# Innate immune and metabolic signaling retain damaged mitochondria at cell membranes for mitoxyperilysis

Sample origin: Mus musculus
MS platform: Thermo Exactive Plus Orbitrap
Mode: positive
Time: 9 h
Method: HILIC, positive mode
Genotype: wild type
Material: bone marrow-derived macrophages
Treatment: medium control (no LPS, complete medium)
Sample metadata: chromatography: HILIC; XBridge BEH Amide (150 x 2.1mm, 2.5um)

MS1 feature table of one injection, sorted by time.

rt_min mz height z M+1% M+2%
16.49 596.475 3.8e5 - - -
16.49 444.959 2.7e5 - - -
16.49 554.971 2.7e5 - - -
16.49 514.699 2.0e5 - - -
16.49 745.623 1.8e5 - - -
16.53 408.959 2.6e6 - - -
16.53 885.021 2.0e6 - - -
16.53 818.974 1.5e6 1 21 -
16.53 106.996 1.3e6 - - -
16.53 410.956 8.0e5 - - -
16.53 235.078 4.8e5 - - -
16.53 667.988 3.7e5 - - -
16.53 284.971 3.5e5 - - -
16.53 89.968 1.9e5 - - -
16.56 89.060 6.3e5 - - -
16.56 442.300 6.2e5 - - -
16.56 790.493 4.5e5 - - -
16.56 655.971 3.2e5 - - -
16.56 99.512 3.2e5 - - -
16.56 193.083 2.9e5 - - -
16.56 233.087 2.9e5 - - -
16.56 315.090 2.1e5 - - -
16.56 854.973 2.1e5 - - -
16.56 693.027 1.9e5 - - -
16.60 664.996 1.4e6 - - -
16.60 595.973 6.8e5 - - -
16.60 84.123 2.6e5 - - -
16.60 447.019 2.3e5 - - -
16.60 441.962 2.3e5 - - -
16.60 750.492 2.1e5 - - -
16.60 626.485 2.0e5 - - -
16.60 100.510 2.0e5 - - -
16.60 745.990 2.0e5 - - -
16.60 687.969 1.9e5 - - -
16.64 107.070 1.2e6 - - -
16.64 492.960 7.8e5 - - -
16.64 666.987 7.0e5 - - -
16.64 637.476 2.7e5 - - -
16.64 111.020 2.6e5 - - -
16.64 179.104 2.1e5 - - -
16.64 268.938 2.0e5 - - -
16.68 830.993 9.1e5 - - -
16.68 574.962 8.7e5 - - -
16.68 268.882 7.7e5 - - -
16.68 185.048 5.2e5 - - -
16.68 280.953 4.9e5 - - -
16.68 104.964 4.9e5 - - -
16.68 271.972 3.0e5 - - -
16.68 186.928 2.9e5 - - -
16.68 90.639 2.8e5 - - -
16.68 409.963 2.7e5 - - -
16.68 354.008 2.4e5 - - -
16.68 432.766 2.3e5 - - -
16.68 607.968 2.1e5 - - -
16.72 638.010 2.6e6 1 12 -
16.72 74.096 2.1e6 - - -
16.72 235.993 1.8e6 - - -
16.72 399.999 1.8e6 - - -
16.72 679.513 1.8e6 - - -
16.72 582.994 1.7e6 - - -
16.72 193.131 1.6e6 - - -
16.72 646.007 1.6e6 1 17 -
16.72 146.019 1.5e6 - - -
16.72 829.002 9.6e5 - - -
16.72 209.114 7.5e5 - - -
16.72 867.515 6.9e5 - - -
16.72 836.008 5.9e5 - - -
16.72 362.956 5.3e5 - - -
16.72 877.010 4.8e5 2 68 -
16.72 826.515 4.7e5 - - -
16.72 872.495 3.6e5 - - -
16.72 271.187 3.1e5 - - -
16.72 169.986 2.4e5 - - -
16.72 791.492 2.0e5 - - -
16.72 365.016 1.9e5 - - -
16.75 418.988 2.2e6 - - -
16.75 728.010 1.4e6 - - -
16.75 810.013 1.0e6 - - -
16.75 789.992 1.0e6 1 46 -
16.75 746.999 9.9e5 1 20 77
16.75 638.512 8.5e5 - - -
16.75 892.015 7.6e5 - - -
16.75 707.988 6.6e5 2 45 -
16.75 625.984 6.2e5 - - -
16.75 762.518 5.8e5 - - -
16.75 543.982 5.3e5 - - -
16.75 759.977 5.1e5 - - -
16.75 795.007 4.5e5 2 72 -
16.75 667.488 3.3e5 - - -
16.75 255.986 3.1e5 - - -
16.75 182.964 3.0e5 - - -
16.75 257.172 2.9e5 - - -
16.75 60.045 2.5e5 - - -
16.75 528.958 2.3e5 - - -
16.75 146.980 2.0e5 - - -
16.79 803.018 2.0e6 - - -
16.79 269.113 7.7e5 - - -
16.79 600.017 6.5e5 - - -
16.79 185.181 5.6e5 - - -
16.79 187.063 3.0e5 - - -
16.79 515.314 2.1e5 - - -
16.79 237.109 2.1e5 - - -
16.79 433.242 2.0e5 - - -
16.79 446.955 1.8e5 - - -
16.83 572.965 2.2e6 - - -
16.83 831.995 4.9e5 - - -
16.83 872.995 3.5e5 - - -
16.83 719.478 2.6e5 - - -
16.83 772.970 2.6e5 - - -
16.83 209.078 2.4e5 - - -
16.83 154.990 2.1e5 - - -
16.83 800.979 2.0e5 2 103 -
16.83 581.985 2.0e5 - - -
16.87 524.962 1.3e6 1 26 -
16.87 354.076 7.3e5 - - -
16.87 335.094 6.3e5 - - -
16.87 688.966 6.1e5 - - -
16.87 737.974 4.5e5 - - -
16.87 806.994 3.6e5 - - -
16.87 518.082 3.2e5 - - -
16.87 239.161 2.9e5 - - -
16.87 227.125 2.8e5 - - -
16.87 82.026 2.4e5 - - -
16.87 135.003 2.0e5 - - -
16.87 432.769 2.0e5 - - -
16.91 606.965 8.8e5 - - -
16.91 770.969 7.9e5 - - -
16.91 213.109 7.0e5 - - -
16.91 820.969 6.1e5 - - -
16.91 852.971 4.5e5 - - -
16.91 708.989 3.1e5 - - -
16.91 436.079 2.6e5 - - -
16.91 157.083 2.2e5 - - -
16.94 216.022 2.2e6 - - -
16.94 360.956 1.8e6 - - -
16.94 857.530 1.5e6 - - -
16.94 775.527 1.5e6 1 15 -
16.94 816.529 1.5e6 2 52 -
16.94 327.051 1.4e6 - - -
16.94 734.526 9.7e5 - - -
16.94 898.532 9.3e5 - - -
16.94 693.525 9.1e5 - - -
16.94 205.996 8.8e5 - - -
16.94 573.060 6.7e5 - - -
16.94 776.028 6.1e5 - - -
16.94 227.977 5.5e5 - - -
16.94 391.983 4.4e5 - - -
16.94 229.973 4.0e5 - - -
16.94 105.021 3.8e5 - - -
16.94 555.989 3.8e5 - - -
16.94 91.622 3.7e5 - - -
16.94 277.956 3.5e5 - - -
16.94 359.959 3.5e5 - - -
16.94 655.062 3.5e5 - - -
16.94 309.980 2.9e5 - - -
16.94 473.986 2.7e5 - - -
16.94 529.023 2.5e5 - - -
16.94 97.514 1.8e5 - - -
16.98 98.512 1.8e6 - - -
16.98 615.080 1.7e6 1 19 -
16.98 155.974 1.7e6 - - -
16.98 533.079 1.4e6 - - -
16.98 287.069 1.3e6 - - -
16.98 697.083 9.9e5 - - -
16.98 451.076 9.0e5 - - -
16.98 269.114 7.9e5 - - -
16.98 113.964 5.6e5 - - -
16.98 90.055 5.0e5 - - -
16.98 185.181 4.8e5 - - -
16.98 154.977 4.3e5 - - -
16.98 173.985 3.4e5 - - -
16.98 523.966 3.3e5 - - -
16.98 861.088 3.2e5 - - -
16.98 652.524 3.0e5 - - -
16.98 419.991 2.8e5 - - -
16.98 111.020 2.7e5 - - -
16.98 185.087 2.3e5 - - -
16.98 159.970 1.9e5 - - -
17.02 80.948 1.3e6 - - -
17.02 442.959 1.1e6 - - -
17.02 779.085 6.9e5 - - -
17.02 440.121 6.2e5 - - -
17.02 197.001 6.0e5 - - -
17.02 811.051 5.1e5 - - -
17.02 196.951 4.8e5 - - -
17.02 686.129 4.8e5 - - -
17.02 480.008 4.5e5 - - -
17.02 89.507 3.1e5 - - -
17.02 223.094 2.7e5 - - -
17.02 866.516 2.7e5 - - -
17.02 105.004 2.6e5 - - -
17.02 808.017 2.2e5 - - -
17.05 158.030 2.5e6 - - -
17.05 728.151 2.4e6 - - -
17.05 821.108 2.4e6 - - -
17.05 564.145 2.3e6 - - -
17.05 285.127 2.3e6 - - -
17.05 797.040 1.6e6 - - -
17.05 673.534 1.6e6 - - -
17.05 177.037 1.6e6 - - -
17.05 838.040 1.6e6 - - -
17.05 791.061 1.5e6 - - -
17.05 155.056 1.3e6 - - -
17.05 137.045 1.3e6 - - -
17.05 873.064 1.1e6 2 72 -
17.05 341.043 7.5e5 - - -
17.05 832.565 7.2e5 - - -
17.05 709.057 6.8e5 - - -
17.05 791.562 6.6e5 - - -
17.05 432.005 6.3e5 - - -
17.05 110.020 5.7e5 - - -
17.05 674.035 5.3e5 - - -
17.05 177.075 4.7e5 - - -
17.05 572.039 4.4e5 - - -
17.05 503.053 4.1e5 - - -
17.05 112.037 4.1e5 - - -
17.05 596.010 4.1e5 - - -
17.05 825.516 3.6e5 - - -
17.05 199.001 3.6e5 - - -
17.05 316.002 3.5e5 - - -
17.05 562.010 3.3e5 - - -
17.05 259.040 3.3e5 - - -
17.05 726.015 3.1e5 - - -
17.05 654.042 2.7e5 - - -
17.05 702.510 2.6e5 - - -
17.05 143.007 2.3e5 - - -
17.09 337.145 2.2e6 - - -
17.09 879.042 1.6e6 - - -
17.09 756.038 1.2e6 - - -
17.09 715.037 7.8e5 2 52 -
17.09 419.148 7.2e5 - - -
17.09 632.533 6.6e5 - - -
17.09 490.037 4.6e5 - - -
17.09 170.032 3.2e5 - - -
17.09 263.073 2.9e5 - - -
17.09 423.046 2.5e5 - - -
17.09 501.152 2.4e5 - - -
17.09 408.033 2.0e5 - - -
17.13 189.134 1.1e6 - - -
17.13 217.061 8.0e5 - - -
17.13 636.974 4.9e5 - - -
17.13 181.083 3.5e5 - - -
17.13 512.106 3.2e5 - - -
17.17 430.103 1.2e6 - - -
17.17 348.100 1.0e6 - - -
17.17 721.016 9.1e5 - - -
17.17 200.068 5.6e5 - - -
17.17 311.008 4.2e5 - - -
17.17 452.085 3.5e5 - - -
17.17 499.983 3.0e5 - - -
17.17 223.130 1.9e5 - - -
17.20 625.983 5.4e5 - - -
17.20 677.975 4.8e5 - - -
17.20 185.182 3.7e5 - - -
17.20 90.639 2.6e5 - - -
17.20 514.700 2.2e5 - - -
17.24 74.096 2.1e6 1 4 -
17.24 638.512 8.9e5 1 31 -
17.24 326.030 4.9e5 - - -
17.24 104.964 4.6e5 - - -
17.24 221.050 3.5e5 - - -
17.24 148.034 3.5e5 - - -
17.24 385.056 2.5e5 - - -
17.24 841.980 2.3e5 - - -
17.24 237.109 2.2e5 - - -
17.24 432.766 1.9e5 - - -
17.24 399.083 1.9e5 - - -
17.28 738.049 2.5e6 1 25 -
17.28 872.535 8.6e5 2 57 -
17.28 162.025 7.0e5 - - -
17.28 129.052 3.7e5 - - -
17.28 800.980 3.5e5 - - -
17.28 666.000 2.5e5 - - -
17.28 279.970 2.5e5 - - -
17.28 713.005 2.5e5 - - -
17.28 365.072 2.5e5 - - -
17.28 268.952 2.3e5 - - -
17.28 667.987 2.3e5 - - -
17.28 551.079 2.3e5 - - -
17.28 447.019 2.2e5 - - -
17.32 820.051 1.9e6 1 18 -
17.32 246.032 1.9e6 1 10 -
17.32 80.948 1.1e6 - - -
17.32 790.532 9.8e5 - - -
17.32 831.534 8.8e5 2 75 -
17.32 749.530 7.3e5 2 51 -
17.32 268.882 7.2e5 - - -
17.32 885.520 6.4e5 - - -
17.32 803.517 6.2e5 - - -
17.32 708.529 5.5e5 - - -
17.32 387.072 5.2e5 - - -
17.32 185.049 5.0e5 - - -
17.32 710.518 4.5e5 - - -
17.32 269.044 3.8e5 - - -
17.32 186.928 3.0e5 - - -
17.32 253.974 2.9e5 - - -
17.32 633.080 2.7e5 - - -
17.32 185.141 2.5e5 - - -
17.32 304.101 2.3e5 - - -
17.32 105.003 2.2e5 - - -
17.32 702.972 1.9e5 - - -
17.32 525.979 1.8e5 - - -
17.35 392.033 2.0e6 - - -
17.35 496.018 1.7e6 1 12 -
17.35 578.021 1.5e6 1 18 -
17.35 660.024 1.5e6 - - -
17.35 742.026 1.1e6 - - -
17.35 721.510 5.9e5 2 84 -
17.35 680.507 5.4e5 - - -
17.35 666.986 4.9e5 2 45 -
17.35 751.519 4.4e5 - - -
17.35 474.037 4.3e5 - - -
17.35 610.988 3.5e5 - - -
17.35 667.529 3.4e5 - - -
17.35 166.084 3.1e5 - - -
17.35 792.520 2.9e5 - - -
17.35 833.522 2.6e5 - - -
17.35 611.025 2.6e5 - - -
17.35 692.991 2.5e5 - - -
17.39 414.015 1.7e6 1 11 -
17.39 173.030 1.5e6 - - -
17.39 245.063 1.2e6 - - -
17.39 669.518 1.1e6 - - -
17.39 357.061 9.8e5 - - -
17.39 337.035 9.2e5 - - -
17.39 824.029 8.4e5 - - -
17.39 488.134 7.1e5 - - -
17.39 762.510 6.8e5 - - -
17.39 898.531 6.5e5 2 56 -
17.39 628.516 5.7e5 2 56 -
17.39 775.526 4.3e5 - - -
17.39 370.051 3.9e5 - - -
17.39 626.484 2.2e5 - - -
17.39 221.114 2.0e5 - - -
17.39 685.072 1.9e5 - - -
17.43 708.038 2.5e6 1 17 -
17.43 216.022 2.2e6 - - -
17.43 790.040 1.8e6 - - -
17.43 872.043 1.7e6 - - -
17.43 816.529 6.7e5 2 53 -
17.43 734.526 6.4e5 - - -
17.43 857.529 6.2e5 - - -
17.43 327.051 6.2e5 - - -
17.43 603.070 4.9e5 - - -
17.43 439.064 3.6e5 - - -
17.43 693.525 3.5e5 - - -
17.43 886.020 3.4e5 - - -
17.43 122.071 2.9e5 - - -
17.43 90.055 2.5e5 - - -
17.43 587.515 2.5e5 - - -
17.43 491.057 2.3e5 - - -
17.43 446.983 2.3e5 - - -
17.43 678.476 2.3e5 - - -
17.43 305.083 2.2e5 - - -
17.43 104.964 2.0e5 - - -
17.47 891.523 1.1e6 2 54 -
17.47 850.521 9.8e5 2 55 -
17.47 313.035 5.4e5 - - -
17.47 343.045 5.2e5 - - -
17.47 686.516 4.5e5 - - -
17.47 589.054 4.4e5 - - -
17.47 268.949 4.1e5 - - -
17.47 559.043 3.9e5 - - -
17.47 769.021 3.7e5 - - -
17.47 728.019 3.7e5 - - -
17.47 168.099 3.6e5 - - -
17.47 146.117 2.9e5 - - -
17.47 104.980 2.2e5 - - -
17.47 645.516 2.2e5 - - -
17.47 220.105 2.0e5 - - -
17.50 858.027 2.3e6 1 25 -
17.50 809.521 1.3e6 2 57 -
17.50 202.006 1.3e6 - - -
17.50 768.519 1.1e6 - - -
17.50 727.518 9.9e5 - - -
17.50 265.111 9.4e5 1 15 -
17.50 299.019 4.4e5 - - -
17.50 250.102 2.2e5 - - -
17.50 299.008 2.1e5 - - -
17.54 74.096 2.0e6 - - -
17.54 312.040 9.9e5 - - -
17.54 148.034 7.0e5 - - -
17.54 558.048 6.9e5 - - -
17.54 476.046 4.7e5 - - -
17.54 359.959 1.9e5 - - -
17.58 688.967 5.2e5 - - -
17.58 749.989 2.5e5 - - -
17.58 354.008 2.5e5 - - -
17.58 417.979 2.4e5 - - -
17.62 701.520 1.4e6 - - -
17.62 784.023 6.5e5 - - -
17.62 661.021 5.4e5 - - -
17.62 196.951 2.6e5 - - -
17.62 188.122 2.0e5 - - -
17.65 806.031 2.4e6 - - -
17.65 784.049 1.9e6 - - -
17.65 742.522 1.5e6 2 48 -
17.65 660.519 1.5e6 - - -
17.65 783.522 1.5e6 - - -
17.65 478.021 1.2e6 - - -
